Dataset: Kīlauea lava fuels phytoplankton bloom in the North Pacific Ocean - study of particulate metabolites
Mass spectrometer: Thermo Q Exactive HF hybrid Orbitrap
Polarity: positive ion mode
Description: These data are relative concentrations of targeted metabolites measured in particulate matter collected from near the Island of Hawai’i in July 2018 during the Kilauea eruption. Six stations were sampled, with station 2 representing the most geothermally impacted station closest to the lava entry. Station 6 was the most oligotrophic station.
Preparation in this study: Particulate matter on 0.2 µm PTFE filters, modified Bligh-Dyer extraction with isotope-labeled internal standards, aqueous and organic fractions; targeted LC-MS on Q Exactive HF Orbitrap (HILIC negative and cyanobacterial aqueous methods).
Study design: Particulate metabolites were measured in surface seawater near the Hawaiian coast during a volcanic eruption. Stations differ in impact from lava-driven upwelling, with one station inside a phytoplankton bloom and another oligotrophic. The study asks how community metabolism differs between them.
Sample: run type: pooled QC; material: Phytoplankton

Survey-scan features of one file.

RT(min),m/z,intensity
0.70,436.7917,9.7e5
0.70,574.7036,9.6e5
0.70,278.8932,9.2e5
0.70,277.0981,9.0e5
0.71,140.0682,3.5e7
0.71,104.1074,2.3e7
0.71,154.0838,2.2e6
0.71,137.0631,1.1e6
0.71,377.1458,9.1e5
0.71,269.1252,2.0e6
0.72,135.0475,7.7e7
0.72,98.0581,6.6e6
0.72,121.0684,1.4e6
0.72,132.1020,2.5e7
0.72,151.1441,1.4e7
0.72,116.0709,2.2e6
0.72,193.1548,1.2e6
0.72,123.1147,1.1e6
0.72,148.0604,8.9e5
0.72,236.1493,8.8e5
0.72,193.0530,8.8e5
0.73,118.0865,7.5e7
0.73,162.1125,6.6e6
0.73,165.0581,2.9e6
0.73,176.1282,1.9e6
0.73,160.0968,8.8e5
0.73,143.0815,1.5e7
0.73,179.0736,1.1e7
0.74,126.1367,2.2e6
0.74,280.8378,1.3e6
0.74,179.0048,1.4e6
0.74,134.0813,8.6e5
0.75,102.0918,9.6e5
0.75,147.0474,9.2e5
0.76,146.1175,2.0e7
0.76,245.1133,2.2e6
0.76,222.8791,2.2e6
0.76,144.1019,8.8e6
0.76,353.0557,1.6e6
0.76,375.0377,1.1e6
0.76,171.9930,9.0e5
0.77,152.0706,1.3e6
0.77,246.0973,1.2e6
0.78,155.0815,5.0e6
0.78,158.1176,9.3e5
0.79,138.0550,3.5e7
0.79,141.0658,1.1e6
0.80,164.9205,7.9e6
0.80,201.1234,1.4e6
0.80,160.0369,1.3e6
0.81,151.0615,1.7e6
0.81,157.0972,1.1e6
0.83,329.1345,9.8e5
0.83,142.9386,2.5e6
0.83,170.1175,1.2e6
0.84,212.1394,2.3e6
0.84,95.0496,1.9e6
0.84,124.0414,1.4e6
0.86,150.0775,9.6e5
0.87,246.0973,2.6e6
0.87,153.0738,1.2e7
0.87,171.0843,1.1e7
0.87,160.1332,2.7e6
0.87,112.0509,1.2e6
0.87,154.0772,1.0e6
0.87,172.0877,9.2e5
0.88,193.0894,8.1e6
0.88,204.1231,3.5e6
0.88,133.0991,2.2e6
0.88,131.0704,1.9e6
0.88,303.1552,1.3e6
0.88,166.0863,3.6e6
0.88,95.0496,2.5e6
0.89,132.1020,4.4e6
0.89,124.0395,2.1e6
0.89,271.1289,2.1e6
0.89,189.0758,1.5e6
0.89,347.1450,1.3e6
0.89,158.1176,1.0e6
0.89,130.0500,9.0e5
0.89,329.1344,8.4e6
0.89,259.1290,1.7e6
0.89,182.0673,1.4e6
0.89,139.0502,1.4e6
0.89,245.0988,1.2e6
0.90,136.0618,1.4e7
0.90,167.0228,8.8e5
0.90,202.0325,9.4e5
0.92,152.0566,4.4e7
0.92,173.0784,6.4e6
0.92,174.0386,5.0e6
0.92,169.0356,1.5e6
0.92,151.0965,1.4e6
0.93,285.1444,8.1e6
0.94,123.0554,1.6e6
0.97,180.1018,4.2e6
0.97,95.0496,2.2e6
0.97,182.0812,2.7e6
0.98,185.1649,9.3e5
0.99,357.1657,4.9e6
1.01,121.0399,1.7e6
1.01,139.0502,1.0e6
1.02,260.1130,3.6e6
1.02,95.0496,2.0e6
1.03,268.1041,1.0e7
1.03,273.0892,2.0e6
1.03,136.0618,1.6e6
1.03,149.0234,8.7e5
1.06,217.1046,3.9e6
1.06,195.1228,2.1e6
1.06,95.0496,2.0e6
1.07,137.0458,8.7e6
1.07,168.0516,1.8e6
1.07,157.0836,2.5e6
1.07,199.1806,1.4e6
1.08,257.1860,1.6e6
1.10,164.0567,1.1e6
1.12,174.1365,1.1e6
1.13,120.0810,2.2e6
1.13,166.0863,2.7e6
1.16,285.1445,4.1e6
1.21,157.0836,9.0e5
1.22,135.1016,9.4e5
1.25,120.0238,1.3e6
1.28,194.1176,1.4e6
1.31,239.1489,1.8e6
1.31,100.0761,1.3e6
1.37,120.0238,1.3e6
1.41,120.0238,1.2e6
1.42,239.1753,4.9e6
1.44,113.9640,3.0e6
1.51,120.0238,1.3e6
1.57,120.0238,1.3e6
1.62,114.0916,1.5e6
1.63,300.2017,1.3e6
1.64,120.0238,1.3e6
1.70,158.0029,1.1e6
1.70,131.9743,1.0e6
1.75,158.0029,1.0e6
1.85,98.5125,1.3e6
1.89,158.0029,1.1e6
1.90,120.0238,1.4e6
1.95,205.0972,8.9e5
2.06,149.0234,1.1e6
2.11,344.2280,1.3e6
2.18,158.0029,1.1e6
2.35,158.0029,1.2e6
2.36,148.1058,2.9e7
2.36,149.1092,3.1e6
2.37,165.1324,5.2e6
2.38,147.0996,2.2e6
2.62,178.1338,1.6e6
2.74,120.0238,1.4e6
2.93,158.0029,1.2e6
3.09,158.0270,2.0e6
3.10,214.0895,4.2e7
3.10,95.0496,3.1e6
3.10,141.0005,1.3e6
3.10,158.0029,1.1e6
3.10,231.1162,8.8e5
3.19,158.0029,1.2e6
3.46,158.0029,1.2e6
3.77,199.9880,9.9e5
3.84,199.9880,9.3e5
3.92,199.9880,9.7e5
4.00,199.9880,9.8e5
4.05,199.9881,1.0e6
4.12,199.9880,1.0e6
4.14,199.9880,1.0e6
4.17,158.0029,1.2e6
4.19,199.9880,1.1e6
4.23,199.9880,1.1e6
4.26,383.1532,1.5e6
4.26,199.9880,1.1e6
4.33,144.9821,3.1e7
4.33,121.9664,1.1e6
4.33,199.9880,1.1e6
4.36,95.0496,1.0e6
4.36,199.9880,1.1e6
4.42,199.9880,1.1e6
4.48,199.9879,1.0e6
4.96,181.1020,3.0e6
5.10,182.9852,3.0e6
5.11,111.0206,1.0e6
5.50,199.9880,1.1e6
5.59,111.0206,9.0e5
5.83,188.0618,1.7e6
6.11,143.0396,2.9e6
6.51,200.1466,1.5e6
6.67,167.0128,1.0e7
6.79,199.9880,1.1e6
7.10,97.9918,3.8e6
7.64,246.2429,2.3e6
7.76,111.0206,9.1e5
7.84,199.0295,8.9e5
7.96,226.1802,1.8e6
7.96,244.1909,1.5e6
8.20,199.9879,9.5e5
8.26,182.1361,9.8e5
8.39,199.9880,9.6e5
8.46,228.1959,1.9e6
8.61,311.1854,8.9e5
8.87,274.2741,8.8e5
8.94,102.0342,2.3e7
8.94,102.5359,2.1e6
9.03,111.0205,8.6e5
9.06,274.2739,6.1e7
9.06,111.0394,4.3e6
9.10,230.2479,2.2e6
9.10,111.0206,9.9e5
9.13,199.9880,9.3e5
9.14,145.0352,1.9e6
9.35,272.2585,8.8e5
9.42,111.0206,8.7e5
9.46,123.0406,9.3e5
9.56,139.0179,1.1e7
9.59,415.2118,1.8e6
9.59,432.2385,1.4e6
9.65,111.0206,8.6e5
9.68,123.0406,9.2e5
9.76,123.0406,8.9e5
9.79,111.0206,9.4e5
9.83,111.0206,9.0e5
9.86,111.0206,9.9e5
9.89,123.0405,9.9e5
9.99,111.0205,8.8e5
10.04,111.0206,9.0e5
10.10,123.0405,9.9e5
10.15,302.3054,1.1e6
10.21,123.0406,9.8e5
10.25,277.1799,9.4e5
10.25,123.0405,9.4e5
10.29,111.0206,1.1e6
10.34,111.0206,9.5e5
10.40,111.0206,9.0e5
10.42,208.0394,3.6e6
10.43,180.0444,2.5e6
10.46,123.0406,9.6e5
10.49,123.0406,9.4e5
10.51,173.0302,1.1e6
10.58,111.0206,1.3e6
10.65,123.0405,9.1e5
10.68,122.5473,1.4e7
10.75,123.0406,9.2e5
10.85,123.0406,8.6e5
10.86,111.0206,1.0e6
10.93,111.0206,2.0e6
10.93,123.0406,8.9e5
10.96,313.1436,2.7e6
10.96,149.0234,1.7e6
11.03,123.0406,9.7e5
11.05,123.0406,1.0e6
11.07,111.0206,1.9e6
11.13,110.0204,2.2e7
11.13,154.9902,1.2e7
11.13,213.9830,2.4e6
11.13,110.5220,1.8e6
11.13,172.9564,1.4e6
11.13,109.0228,1.3e6
11.13,130.5334,9.0e5
11.14,196.0169,2.6e6
11.14,111.0205,1.8e6
11.24,123.0406,1.1e6
11.25,94.0456,2.2e6
11.25,131.5336,1.5e6
11.25,164.0669,1.4e6
11.25,112.0183,9.3e5
11.26,111.0206,2.5e6
11.32,199.9881,1.0e6
11.32,123.0406,9.5e5
11.61,123.0490,1.6e6
11.71,270.2792,9.1e5
11.91,425.2876,9.5e5
11.91,420.3322,9.0e5
12.74,198.0106,2.3e6
13.57,118.0654,4.7e6
14.43,537.5358,1.7e6
14.79,565.5671,1.4e6
14.90,663.4541,1.3e6
17.93,145.9855,8.9e5
